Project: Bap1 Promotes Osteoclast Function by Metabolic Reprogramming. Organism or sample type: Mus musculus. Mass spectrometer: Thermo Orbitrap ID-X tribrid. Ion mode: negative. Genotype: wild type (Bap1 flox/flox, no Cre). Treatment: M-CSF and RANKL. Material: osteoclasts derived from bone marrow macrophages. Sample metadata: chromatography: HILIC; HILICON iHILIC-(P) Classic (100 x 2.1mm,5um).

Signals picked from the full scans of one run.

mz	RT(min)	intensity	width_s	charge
555.163	2.64	5.0e3	19	-
209.024	2.64	4.1e3	7	-
332.061	2.64	3.9e3	15	-
86.007	2.64	3.4e3	22	-
150.056	2.64	3.3e3	43	-
383.193	2.64	2.5e3	17	-
225.099	2.64	2.5e3	23	-
95.980	2.67	3.1e4	17	-
145.050	2.67	7.7e3	51	-
430.192	2.67	4.8e3	15	-
331.077	2.67	3.6e3	20	-
70.983	2.67	3.3e3	15	-
230.024	2.67	2.7e3	25	-
120.067	2.67	2.1e3	44	-
342.096	2.67	1.9e3	12	-
511.253	2.67	1.9e3	19	-
114.936	2.70	3.9e4	14	-
129.092	2.70	1.9e3	16	-
252.066	2.70	1.8e3	21	-
133.051	2.70	1.6e3	18	-
75.009	2.73	2.2e4	11	-
299.202	2.73	5.1e3	17	-
135.054	2.73	3.4e3	12	-
144.975	2.73	2.8e3	26	-
245.093	2.73	1.9e3	57	-
151.043	2.73	1.5e3	16	-
91.030	2.76	2.9e4	9	-
130.931	2.76	2.5e4	16	-
306.058	2.76	2.3e4	11	-
134.894	2.76	1.7e4	9	-
518.147	2.76	1.2e4	9	-
372.105	2.76	9.8e3	7	-
159.077	2.76	6.3e3	39	-
392.077	2.76	4.9e3	9	-
390.115	2.76	4.1e3	14	-
425.013	2.76	3.8e3	11	-
303.233	2.76	3.7e3	21	-
118.927	2.76	2.8e3	23	-
336.327	2.76	2.7e3	25	-
343.163	2.76	2.3e3	17	-
585.249	2.76	2.1e3	16	-
143.046	2.76	1.8e3	12	-
122.036	2.76	1.8e3	11	-
301.218	2.76	1.7e3	34	-
116.934	2.78	2.1e4	92	-
286.068	2.78	2.1e4	9	-
96.977	2.78	2.1e4	7	-
322.988	2.78	1.8e4	14	-
105.019	2.78	1.7e4	11	-
99.020	2.78	1.6e4	5	-
324.987	2.78	1.5e4	18	1
96.978	2.78	1.5e4	19	-
487.132	2.78	1.4e4	11	-
303.083	2.78	1.1e4	11	-
117.929	2.78	9.5e3	34	-
518.142	2.78	6.8e3	12	-
510.157	2.78	6.7e3	11	-
495.116	2.78	6.5e3	9	-
122.025	2.78	6.3e3	21	-
396.072	2.78	6.3e3	12	-
265.044	2.78	5.7e3	9	-
269.212	2.78	4.8e3	17	-
242.176	2.78	4.5e3	85	-
289.068	2.78	4.4e3	9	-
312.077	2.78	4.3e3	11	-
454.150	2.78	3.5e3	11	-
205.160	2.78	3.3e3	53	-
168.050	2.78	2.8e3	59	-
595.145	2.78	2.6e3	21	-
282.252	2.78	2.5e3	25	-
138.056	2.78	2.3e3	46	-
199.098	2.78	2.2e3	62	-
228.205	2.78	2.1e3	54	-
93.010	2.81	3.0e4	12	-
95.980	2.81	2.8e4	34	-
110.025	2.81	2.6e4	16	-
243.060	2.81	1.7e4	16	-
99.926	2.81	1.6e4	39	-
154.947	2.81	1.1e4	113	-
200.057	2.81	9.1e3	12	-
82.030	2.81	8.3e3	19	-
152.035	2.81	8.2e3	14	-
140.035	2.81	6.6e3	14	-
585.346	2.81	5.6e3	9	-
243.070	2.81	3.8e3	14	-
425.015	2.81	3.7e3	9	-
146.025	2.81	3.6e3	26	-
108.045	2.81	3.5e3	35	-
213.186	2.81	3.3e3	11	-
245.078	2.81	2.9e3	9	-
244.060	2.81	2.6e3	11	-
103.004	2.81	2.5e3	28	-
517.149	2.81	2.3e3	11	-
169.087	2.81	2.3e3	68	-
108.020	2.81	2.0e3	29	-
231.088	2.81	1.7e3	12	-
260.125	2.81	1.7e3	25	-
135.895	2.84	2.6e4	7	-
132.929	2.84	1.2e4	93	-
585.339	2.84	7.9e3	7	-
94.030	2.84	6.1e3	27	-
280.265	2.84	5.7e3	11	-
279.050	2.84	4.5e3	7	-
103.015	2.84	3.2e3	12	-
101.036	2.84	2.8e3	60	-
184.061	2.84	2.2e3	36	-
151.040	2.84	1.8e3	9	-
69.760	2.84	1.5e3	11	-
237.092	2.84	1.5e3	14	-
279.030	2.87	4.4e3	12	-
130.041	2.87	4.3e3	104	-
282.034	2.87	1.5e3	12	-
76.970	2.90	3.8e4	12	-
383.012	2.90	3.4e3	16	-
181.002	2.90	2.6e3	11	-
280.036	2.90	2.2e3	18	-
348.053	2.90	2.2e3	16	-
199.061	2.90	2.1e3	11	-
100.926	2.90	2.0e3	41	-
115.030	2.90	1.8e3	36	-
281.055	2.90	1.6e3	16	-
130.957	2.93	1.1e4	7	-
169.834	2.93	5.1e3	30	-
133.051	2.93	2.0e3	55	-
92.928	2.99	2.5e4	5	-
132.900	2.99	2.0e4	27	-
467.227	2.99	1.4e4	67	-
196.065	2.99	1.3e4	12	-
193.072	2.99	6.7e3	9	-
170.024	2.99	6.0e3	34	-
279.050	2.99	3.8e3	12	-
138.890	2.99	3.5e3	38	-
342.567	2.99	3.1e3	30	-
272.883	2.99	3.1e3	37	-
383.014	2.99	2.8e3	9	-
146.926	2.99	2.5e3	45	-
151.051	2.99	2.2e3	46	-
406.040	2.99	2.0e3	30	-
74.962	2.99	1.8e3	48	-
194.906	3.02	3.3e4	23	-
130.931	3.02	2.4e4	18	-
229.049	3.02	7.9e3	23	-
195.906	3.02	5.3e3	39	-
244.094	3.02	4.2e3	38	-
153.869	3.02	3.6e3	25	-
231.046	3.02	2.6e3	18	-
569.340	3.02	2.1e3	20	-
162.031	3.02	2.0e3	34	-
74.025	3.05	1.7e4	14	-
136.077	3.05	2.5e3	61	-
145.062	3.05	2.2e3	45	-
93.010	3.08	3.3e4	13	-
164.012	3.08	6.6e3	32	-
167.837	3.08	4.6e3	47	-
136.863	3.08	4.6e3	9	-
434.892	3.08	2.0e3	7	-
154.051	3.08	2.0e3	48	-
149.047	3.08	1.9e3	36	-
134.898	3.08	1.7e3	13	-
114.936	3.11	3.7e4	25	-
297.193	3.11	7.1e3	16	-
336.898	3.11	3.4e3	13	-
166.051	3.11	3.0e3	62	-
166.009	3.11	2.5e3	25	-
287.136	3.11	2.2e3	39	-
105.046	3.11	2.2e3	43	-
158.036	3.11	1.8e3	14	-
257.103	3.11	1.5e3	9	-
274.105	3.11	1.4e3	29	-
162.042	3.14	2.2e4	20	-
126.905	3.14	1.5e4	34	-
119.036	3.14	4.5e3	14	-
468.232	3.14	2.9e3	20	-
172.021	3.14	1.8e3	22	-
120.020	3.14	1.5e3	9	-
196.065	3.17	1.7e4	13	-
629.381	3.17	2.2e3	18	-
189.088	3.20	6.4e3	39	-
300.040	3.20	2.5e3	38	-
189.077	3.20	2.3e3	30	-
118.900	3.20	1.5e3	32	-
147.045	3.23	1.8e4	7	-
201.035	3.23	2.1e3	16	-
127.076	3.23	1.9e3	27	-
227.092	3.23	1.6e3	11	-
187.072	3.26	8.3e3	38	-
259.119	3.26	4.4e3	32	-
153.007	3.26	3.2e3	40	-
141.067	3.26	2.5e3	36	-
277.129	3.26	2.3e3	39	-
231.088	3.26	2.1e3	32	-
235.954	3.26	2.1e3	29	-
297.153	3.26	1.8e3	34	-
339.200	3.26	1.5e3	27	-
130.931	3.29	2.3e4	37	-
105.019	3.29	2.0e4	9	-
201.054	3.29	1.3e4	13	-
134.897	3.29	6.9e3	14	-
164.076	3.29	5.5e3	7	-
141.021	3.29	4.2e3	38	-
164.076	3.29	4.1e3	14	-
203.051	3.29	3.9e3	11	-
173.046	3.29	3.6e3	13	-
238.109	3.29	3.5e3	64	-
273.135	3.29	3.2e3	41	-
269.051	3.29	3.0e3	13	-
291.145	3.29	2.4e3	13	-
585.247	3.29	2.3e3	34	-
150.888	3.29	2.2e3	18	-
265.148	3.29	2.0e3	41	-
117.046	3.29	1.8e3	34	-
400.276	3.29	1.8e3	13	-
169.062	3.29	1.7e3	41	-
76.970	3.32	2.6e4	16	-
151.026	3.32	2.5e4	7	-
94.925	3.32	2.2e4	16	-
170.997	3.32	9.2e3	57	-
199.038	3.32	5.9e3	16	-
187.061	3.32	3.1e3	34	-
172.063	3.32	2.8e3	20	-
210.055	3.32	2.7e3	18	-
215.056	3.32	2.6e3	67	-
434.893	3.32	2.5e3	16	-
315.905	3.32	2.2e3	32	-
148.048	3.32	2.1e3	18	-
158.046	3.32	1.9e3	23	-
271.119	3.32	1.8e3	31	-
148.007	3.35	3.4e4	36	-
200.048	3.35	3.1e4	25	-
116.929	3.35	2.8e4	13	-
123.902	3.35	1.2e4	50	-
239.044	3.35	9.1e3	44	-
131.957	3.35	3.5e3	32	-
164.068	3.35	3.2e3	16	-
308.125	3.35	3.0e3	50	-
241.108	3.35	3.0e3	22	-
185.981	3.35	2.9e3	36	-
277.931	3.35	2.8e3	36	-
468.228	3.35	2.6e3	39	-
440.873	3.35	2.5e3	34	-
177.077	3.35	2.3e3	41	-
87.004	3.35	2.1e3	55	-
182.023	3.35	2.1e3	14	-
370.084	3.35	2.1e3	25	-
289.130	3.35	2.1e3	39	-
161.082	3.35	2.0e3	47	-
166.076	3.35	1.9e3	14	-
233.078	3.35	1.9e3	27	-
150.888	3.35	1.5e3	22	-
185.022	3.38	3.8e4	20	1
93.010	3.38	3.4e4	20	1
203.067	3.38	1.8e4	57	-
132.954	3.38	1.7e4	31	-
237.125	3.38	1.1e4	73	-
329.152	3.38	1.0e4	34	1
430.195	3.38	1.0e4	20	-
183.984	3.38	9.9e3	36	-
399.273	3.38	9.5e3	16	-
155.046	3.38	7.5e3	76	-
236.106	3.38	6.9e3	73	-
311.912	3.38	5.2e3	43	-
568.311	3.38	4.7e3	20	-
257.925	3.38	4.4e3	41	-
417.180	3.38	3.1e3	34	-
133.041	3.38	3.0e3	97	-
333.915	3.38	3.0e3	41	-
108.020	3.38	2.9e3	20	-
157.052	3.38	2.6e3	50	-
229.072	3.38	2.5e3	61	-
157.025	3.38	2.2e3	45	-
243.160	3.38	2.0e3	27	-
437.247	3.38	1.8e3	13	-
83.025	3.41	3.8e4	7	-
210.932	3.41	3.3e4	66	-
114.936	3.41	3.3e4	40	-
262.060	3.41	3.0e4	14	1
258.921	3.41	1.5e4	47	-
334.108	3.41	1.1e4	29	1
226.083	3.41	9.5e3	13	-
435.249	3.41	4.5e3	18	-
110.036	3.41	3.4e3	66	-
112.004	3.41	3.4e3	23	-
434.893	3.41	3.3e3	14	-
156.001	3.41	3.1e3	74	-
235.073	3.41	2.9e3	22	-
259.921	3.41	2.8e3	36	-
233.103	3.41	2.5e3	39	-
380.906	3.41	2.5e3	23	-
604.291	3.41	2.4e3	18	-
622.323	3.41	2.4e3	27	-
186.114	3.41	2.4e3	73	-
301.152	3.41	2.3e3	25	-
176.002	3.41	2.0e3	31	-
328.168	3.41	1.9e3	39	-
252.066	3.41	1.7e3	20	-
125.024	3.41	1.7e3	25	-
282.252	3.41	1.7e3	31	-
132.868	3.44	2.8e4	31	-
226.012	3.44	1.7e4	14	-
228.010	3.44	5.1e3	14	-
286.912	3.44	4.5e3	34	-
211.931	3.44	3.4e3	27	-
122.036	3.44	3.2e3	76	-
178.054	3.44	2.6e3	43	-
288.909	3.44	2.3e3	38	-
202.045	3.47	2.1e4	25	-
276.932	3.47	1.9e4	47	-
332.916	3.47	1.5e4	41	-
135.030	3.47	1.4e4	29	-
68.014	3.47	1.1e4	188	-
209.934	3.47	8.0e3	66	-
138.031	3.47	5.5e3	76	-
253.019	3.47	4.7e3	20	-
325.184	3.47	3.9e3	40	-
241.041	3.47	3.5e3	39	-
129.067	3.47	2.6e3	25	-
174.056	3.47	2.5e3	22	-
170.082	3.47	2.5e3	102	-
246.110	3.47	2.2e3	16	-
185.118	3.47	2.2e3	62	-
111.056	3.47	2.1e3	57	-
215.129	3.47	1.6e3	45	-
312.908	3.50	2.0e4	47	1
329.922	3.50	1.0e4	43	-
467.227	3.50	9.8e3	14	-
232.925	3.50	6.4e3	50	-
339.167	3.50	6.1e3	36	1
206.017	3.50	6.0e3	11	-
356.662	3.50	5.4e3	27	2
486.256	3.50	5.3e3	18	-
185.093	3.50	5.1e3	62	-
261.001	3.50	5.0e3	13	-
275.935	3.50	5.0e3	43	-
375.144	3.50	4.7e3	23	-
363.572	3.50	3.5e3	29	-
226.024	3.50	2.6e3	7	-
278.928	3.50	2.2e3	20	-
229.144	3.50	1.9e3	13	-
129.031	3.50	1.8e3	11	-
334.913	3.50	1.5e3	27	-
198.017	3.53	3.6e4	14	-
157.027	3.53	2.7e4	13	-
207.014	3.53	2.3e4	13	-
163.007	3.53	1.8e4	13	-
430.194	3.53	1.1e4	23	1
159.024	3.53	9.4e3	13	-
303.002	3.53	7.6e3	11	-
714.334	3.53	7.2e3	21	-
181.072	3.53	6.4e3	9	-
94.983	3.53	3.4e3	41	-
356.915	3.53	2.1e3	36	-
93.009	3.56	3.2e4	7	-
121.051	3.56	2.3e4	11	-
196.065	3.56	2.3e4	39	-
224.028	3.56	1.3e4	13	-
200.015	3.56	1.0e4	14	-
128.999	3.56	4.4e3	21	-
110.899	3.56	3.3e3	32	-
130.996	3.56	3.1e3	21	-
78.959	3.56	2.3e3	26	-
132.868	3.59	3.1e4	14	-
70.946	3.59	1.4e4	18	-
486.259	3.59	3.7e3	18	-
205.075	3.59	3.5e3	26	-
728.154	3.59	3.5e3	23	-
80.975	3.59	2.9e3	34	-
132.020	3.59	2.4e3	74	-
94.925	3.62	3.1e4	18	-
105.019	3.62	2.3e4	7	-
72.943	3.62	1.0e4	20	-
714.326	3.62	7.1e3	25	-
405.251	3.62	3.4e3	23	-
123.949	3.62	2.8e3	16	-
402.270	3.65	1.7e4	11	-
404.267	3.65	1.3e4	9	-
454.319	3.65	5.9e3	7	-
108.902	3.65	5.4e3	30	-
124.007	3.68	2.4e4	34	-
267.063	3.68	1.3e4	17	-
178.072	3.68	9.7e3	12	-
216.099	3.68	4.0e3	31	-
403.114	3.68	2.9e3	9	-
299.136	3.68	2.1e3	23	-
134.865	3.71	1.8e4	74	-
134.866	3.71	9.5e3	72	-
156.041	3.71	8.1e3	60	-
221.155	3.71	7.3e3	78	-
305.018	3.71	6.8e3	24	-
743.352	3.71	6.3e3	9	1
397.079	3.71	4.4e3	19	-
301.081	3.71	4.4e3	12	-
142.041	3.71	4.3e3	71	-
239.140	3.71	3.7e3	28	-
638.427	3.71	3.6e3	10	-
441.227	3.71	3.6e3	16	-
132.057	3.71	2.5e3	90	-
159.041	3.71	2.4e3	39	-
330.156	3.71	2.1e3	10	-
138.860	3.71	2.0e3	11	-
105.019	3.74	3.2e4	9	-
